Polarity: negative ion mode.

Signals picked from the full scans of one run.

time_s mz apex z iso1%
771 312.166 9.1e0 - -
772 145.934 8.1e0 - -
772 481.262 8.1e0 - -
772 297.777 7.2e0 - -
772 265.151 6.7e0 - -
773 405.268 1.9e1 - -
773 136.888 1.6e1 - -
773 795.495 7.1e0 - -
774 114.934 1.7e1 - -
774 172.831 1.4e1 - -
774 144.920 1.4e1 - -
774 793.472 5.1e0 - -
774 168.838 1.9e1 - -
774 199.803 6.3e0 - -
775 309.169 2.0e1 - -
775 195.813 1.2e1 - -
775 206.832 7.1e0 - -
775 707.408 5.1e0 - -
775 125.925 2.1e1 - -
775 172.864 1.1e1 - -
775 134.986 9.1e0 - -
775 169.875 5.4e0 - -
776 405.265 2.0e1 - -
776 119.910 4.1e0 - -
776 134.899 3.5e1 - -
776 146.938 7.1e0 - -
776 287.781 6.1e0 - -
776 113.923 4.1e0 - -
777 174.865 1.6e1 - -
777 159.875 8.1e0 - -
777 164.837 5.1e0 - -
777 135.899 8.1e0 - -
778 125.930 2.0e1 - -
778 197.811 1.7e1 - -
778 163.865 8.5e0 - -
779 136.894 1.6e1 - -
779 518.967 7.1e0 - -
779 182.861 6.1e0 - -
779 170.831 2.2e1 - -
779 125.878 1.6e1 - -
779 114.937 1.6e1 - -
779 112.989 1.3e1 - -
779 101.931 1.2e1 - -
779 144.925 1.2e1 - -
779 713.182 8.5e0 - -
780 263.166 1.6e1 - -
780 483.245 4.1e0 - -
781 174.869 1.2e1 - -
782 103.920 8.1e0 - -
782 170.837 2.5e1 - -
782 164.835 4.1e0 - -
783 309.174 2.4e1 - -
783 104.930 6.1e0 - -
783 457.794 5.1e0 - -
783 944.436 4.1e0 - -
783 114.935 1.9e1 - -
783 208.826 1.1e1 - -
783 184.861 8.2e0 - -
783 205.842 4.1e0 - -
784 197.805 1.7e1 - -
784 113.926 1.1e1 - -
784 135.894 8.5e0 - -
784 120.899 6.1e0 - -
785 134.892 3.3e1 - -
785 136.891 1.9e1 - -
785 112.988 1.2e1 - -
785 183.011 1.1e1 - -
785 118.990 8.1e0 - -
785 943.488 6.1e0 - -
786 200.849 1.2e1 - -
786 162.983 1.2e1 - -
786 312.173 8.1e0 - -
787 405.264 2.0e1 - -
787 197.806 1.6e1 - -
787 132.911 3.0e0 - -
787 103.926 7.1e0 - -
788 118.990 8.1e0 - -
788 104.924 4.1e0 - -
788 134.892 2.9e1 - -
788 172.833 2.1e1 - -
789 128.927 7.1e0 - -
789 169.870 6.1e0 - -
789 132.869 4.1e0 - -
789 195.810 9.1e0 - -
789 791.443 7.4e0 - -
789 241.795 6.1e0 - -
790 311.174 3.4e1 - -
790 199.852 2.7e1 - -
790 270.863 1.0e1 - -
790 518.983 7.1e0 - -
790 102.955 1.1e1 - -
790 132.869 4.1e0 - -
791 405.274 2.3e1 - -
792 112.984 1.6e1 - -
792 113.932 1.2e1 - -
792 161.865 1.0e1 - -
792 308.753 4.4e0 - -
792 125.928 2.5e1 - -
793 118.933 1.7e1 - -
793 170.833 2.2e1 - -
793 101.924 1.5e1 - -
794 753.394 1.2e1 - -
794 445.236 6.6e0 - -
795 159.865 8.1e0 - -
795 791.478 8.1e0 - -
795 102.928 9.5e0 - -
796 137.006 2.1e1 - -
796 309.168 2.0e1 - -
796 103.923 6.1e0 - -
796 425.255 4.1e0 - -
797 518.957 1.0e1 - -
797 117.928 3.9e1 - -
798 136.891 2.1e1 - -
798 174.864 1.6e1 - -
798 142.944 7.9e0 - -
798 178.863 5.1e0 - -
798 206.972 6.1e0 - -
798 381.243 6.1e0 - -
798 273.793 5.0e0 - -
799 176.863 1.1e1 - -
799 637.627 4.1e0 - -
799 199.851 3.5e1 - -
799 405.267 2.7e1 - -
799 465.310 5.1e0 - -
800 170.832 1.6e1 - -
800 162.836 9.1e0 - -
800 713.178 9.1e0 - -
801 137.008 2.1e1 - -
801 1102.260 3.0e0 - -
802 114.936 2.2e1 - -
802 118.929 1.2e1 - -
802 465.335 7.1e0 - -
802 125.929 2.1e1 - -
802 823.512 1.4e1 - -
802 141.873 3.0e0 - -
804 497.735 5.1e0 - -
804 118.989 4.1e0 - -
805 200.853 1.6e1 - -
806 168.842 1.9e1 - -
806 197.810 8.3e0 - -
806 713.192 7.0e0 - -
806 120.902 6.0e0 - -
807 164.842 4.0e0 - -
807 118.927 1.8e1 - -
807 135.896 8.1e0 - -
807 207.835 6.0e0 - -
808 191.857 4.1e0 - -
809 311.170 2.6e1 - -
809 200.856 2.3e1 - -
809 101.930 1.0e1 - -
809 429.801 6.1e0 - -
809 109.940 4.1e0 - -
810 136.897 2.3e1 - -
810 274.787 8.1e0 - -
810 638.261 5.1e0 - -
810 113.926 1.1e1 - -
810 135.890 8.1e0 - -
810 406.281 7.1e0 - -
810 457.799 5.4e0 - -
811 160.843 9.1e0 - -
812 197.858 6.8e0 - -
813 113.923 1.1e1 - -
813 159.874 7.1e0 - -
813 155.875 3.0e0 - -
814 144.921 1.8e1 - -
814 118.932 1.0e1 - -
814 917.473 6.1e0 - -
814 109.940 4.1e0 - -
814 300.886 4.1e0 - -
814 339.200 7.2e0 - -
814 425.260 7.1e0 - -
815 136.894 2.1e1 - -
815 928.483 1.6e1 - -
815 283.776 4.1e0 - -
815 125.928 2.6e1 - -
815 353.193 9.1e0 - -
816 486.282 1.8e1 - -
816 162.986 7.6e0 - -
816 125.877 7.3e0 - -
816 406.270 7.1e0 - -
816 137.012 2.2e1 - -
816 168.838 1.9e1 - -
816 172.826 1.9e1 - -
816 162.840 7.1e0 - -
816 219.838 5.1e0 - -
817 142.946 7.1e0 - -
817 178.868 1.4e1 - -
817 178.978 5.1e0 - -
817 741.468 3.0e0 - -
818 738.421 2.6e1 - -
818 112.984 9.2e0 - -
818 401.796 9.1e0 - -
818 125.880 9.2e0 - -
818 263.169 9.1e0 - -
818 159.866 8.1e0 - -
818 141.927 4.1e0 - -
818 134.986 3.0e0 - -
819 118.900 8.1e0 - -
819 555.286 5.1e0 - -
819 200.857 2.2e1 - -
